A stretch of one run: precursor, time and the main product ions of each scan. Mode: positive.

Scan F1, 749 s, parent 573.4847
-----
133.104   13
141.125   6
161.132   10
179.176   7
193.153   7
219.216   9
245.228   13
252.279   9
263.236   23
264.266   23
270.278   14
282.277   21
297.279   11
536.506   8
554.512   22
555.514   12
571.469   11
573.485   100
-----

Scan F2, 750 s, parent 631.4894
-----
133.102   8
263.245   5
293.241   7
319.264   6
335.218   34
336.219   11
337.241   7
531.403   8
611.465   7
629.482   16
631.491   100
-----

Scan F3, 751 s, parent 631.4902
-----
95.087   5
133.103   5
279.233   5
297.275   7
335.219   42
336.226   7
337.231   18
338.245   6
349.230   12
585.388   9
629.480   10
631.489   100
-----

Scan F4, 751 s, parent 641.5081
-----
95.086   47
149.129   36
237.223   39
243.216   51
275.130   34
293.247   80
295.187   43
330.263   82
339.155   58
349.233   39
351.255   50
358.296   36
603.493   89
604.499   41
605.515   50
638.655   56
639.463   72
641.501   100
-----

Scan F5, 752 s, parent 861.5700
-----
145.050   2
149.097   3
258.164   2
557.429   2
558.421   2
595.278   3
840.576   2
857.625   4
858.618   6
859.613   2
861.570   100
-----

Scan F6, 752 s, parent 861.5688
-----
175.130   6
526.338   5
840.608   4
858.615   5
859.542   6
861.569   100
-----

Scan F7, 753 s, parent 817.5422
-----
149.094   4
150.099   4
186.120   4
242.284   11
558.423   3
814.602   4
815.581   4
817.544   100
-----

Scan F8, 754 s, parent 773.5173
-----
321.235   2
507.217   2
508.206   3
603.497   7
604.495   2
773.519   100
-----

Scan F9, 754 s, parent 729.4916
-----
147.052   3
149.096   4
265.254   2
301.251   2
339.287   5
463.194   4
677.543   3
685.434   4
695.563   6
696.568   4
697.559   4
709.525   3
726.599   4
727.470   4
727.545   21
729.490   100
-----

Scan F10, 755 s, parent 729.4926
-----
135.116   2
143.091   3
145.107   2
215.183   3
321.258   3
337.278   2
339.289   9
340.287   3
413.307   3
463.187   3
677.554   5
678.540   2
695.557   5
696.569   2
725.997   2
726.551   2
727.545   13
729.492   100
-----

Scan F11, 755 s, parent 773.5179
-----
125.069   6
521.318   6
603.492   4
604.496   4
626.482   5
769.563   5
770.573   5
772.014   4
773.516   100
-----

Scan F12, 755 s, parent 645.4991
-----
349.233   3
351.247   3
368.309   2
445.322   3
578.517   2
628.387   2
642.435   4
642.471   4
643.490   100
645.497   21
-----

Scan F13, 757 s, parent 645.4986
-----
101.071   5
215.173   3
357.277   4
578.507   3
579.510   5
642.481   5
643.391   3
643.491   100
645.499   21
-----

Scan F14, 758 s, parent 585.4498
-----
143.089   9
147.119   8
175.131   8
255.227   8
264.239   8
282.286   8
317.209   30
583.446   6
585.450   100
-----

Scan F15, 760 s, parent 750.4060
-----
149.094   4
184.073   4
339.284   5
443.366   4
578.512   4
579.516   6
654.318   3
693.340   6
695.347   4
709.380   100
710.385   34
710.470   4
711.379   33
712.386   12
747.592   3
748.491   4
748.581   3
750.404   3
-----

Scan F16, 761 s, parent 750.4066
-----
121.098   4
339.287   5
397.260   4
431.358   6
578.510   5
693.360   7
709.381   100
710.382   36
711.376   49
712.380   16
750.407   10
-----

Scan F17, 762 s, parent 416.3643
-----
107.050   2
122.074   4
123.079   3
135.080   5
137.061   2
150.066   16
151.075   100
152.080   9
163.074   2
163.112   3
164.081   5
165.091   2
173.097   2
177.091   5
191.106   13
192.109   2
205.122   4
416.364   92
-----

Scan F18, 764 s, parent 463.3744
-----
462.460   3
463.299   5
463.375   100
463.452   3
-----

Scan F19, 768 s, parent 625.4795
-----
147.119   8
175.108   9
175.133   13
186.129   9
219.133   9
233.149   13
275.166   14
285.295   9
311.222   13
332.236   12
389.250   8
558.485   8
559.496   8
606.618   9
622.031   13
622.563   10
623.475   14
625.479   100
-----

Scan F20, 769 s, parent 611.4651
-----
118.086   4
135.121   7
203.126   4
291.245   5
311.264   5
317.207   56
318.211   13
319.208   7
331.222   7
333.244   4
354.295   6
609.449   10
611.466   100
-----

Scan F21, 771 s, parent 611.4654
-----
157.119   7
237.221   5
263.241   9
279.237   4
293.258   4
315.192   5
317.208   34
318.213   6
319.226   8
329.270   8
331.232   5
469.352   7
609.448   9
611.466   100
-----

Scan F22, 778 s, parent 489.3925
-----
317.250   2
317.308   1
318.246   1
489.393   100
-----

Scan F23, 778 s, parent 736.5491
-----
101.070   4
107.080   4
177.125   3
184.072   7
414.295   6
415.299   4
415.364   4
416.311   3
436.281   5
454.295   12
661.525   6
662.517   4
689.442   3
734.515   3
736.550   100
-----

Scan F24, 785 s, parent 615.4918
-----
319.226   5
321.238   11
322.246   4
613.470   5
615.491   100
-----

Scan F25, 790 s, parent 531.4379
-----
277.213   4
531.438   100
-----

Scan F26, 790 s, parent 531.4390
-----
529.408   2
529.492   1
531.439   100
-----

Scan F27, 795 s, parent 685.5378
-----
323.251   15
401.267   6
625.507   7
626.523   5
681.530   7
682.545   9
683.531   10
685.538   100
-----

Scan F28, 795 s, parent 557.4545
-----
270.284   5
304.231   7
310.315   6
555.428   5
557.454   100
-----

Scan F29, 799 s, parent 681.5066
-----
125.020   4
191.180   4
370.344   8
401.266   32
402.264   12
678.403   6
678.535   4
681.508   100
-----

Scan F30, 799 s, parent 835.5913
-----
197.039   6
225.069   6
249.095   10
271.079   100
272.082   11
305.245   10
500.359   5
587.498   31
588.503   7
835.590   32
-----

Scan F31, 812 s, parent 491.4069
-----
242.276   9
270.318   12
491.406   100
-----

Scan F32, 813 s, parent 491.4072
-----
242.284   14
270.313   8
489.512   9
491.405   100
-----

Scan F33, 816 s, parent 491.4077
-----
319.263   3
320.259   1
491.407   100
-----

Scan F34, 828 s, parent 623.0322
-----
247.934   18
269.947   22
289.940   27
331.954   27
349.970   18
351.957   34
373.969   24
393.966   58
394.978   17
413.971   23
415.978   18
455.984   22
457.982   20
458.984   18
477.992   45
540.005   100
558.018   32
623.031   86
-----

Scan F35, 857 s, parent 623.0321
-----
186.961   19
206.968   18
248.983   28
287.942   22
289.938   20
291.936   20
329.956   30
331.956   43
351.964   23
354.924   23
373.963   32
393.968   39
415.974   21
455.984   22
457.978   29
477.995   33
540.008   60
623.032   100
-----

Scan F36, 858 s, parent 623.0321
-----
204.977   20
245.937   19
246.998   20
248.916   21
274.929   23
289.943   30
291.940   22
413.978   26
414.995   18
415.968   64
416.969   22
455.987   39
457.978   41
477.993   49
540.007   84
558.021   40
623.033   100
-----

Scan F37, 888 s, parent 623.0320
-----
246.919   16
267.936   15
269.931   13
290.925   25
329.959   22
331.951   28
341.160   14
393.977   31
413.979   38
415.968   22
455.988   30
457.983   25
475.990   21
477.999   29
540.006   61
558.017   20
623.032   100
-----

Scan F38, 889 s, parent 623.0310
-----
289.943   39
290.922   38
329.965   35
331.958   32
333.941   34
351.961   33
352.940   32
353.957   31
393.969   57
413.975   51
455.987   82
456.989   32
475.986   45
477.989   44
540.008   100
540.096   37
558.018   30
623.030   80
-----

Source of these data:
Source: Homo sapiens
Mass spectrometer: maXis
Study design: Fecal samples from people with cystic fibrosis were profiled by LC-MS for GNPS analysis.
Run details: material: feces; clinical group: cystic fibrosis
Project: CF Fecal study
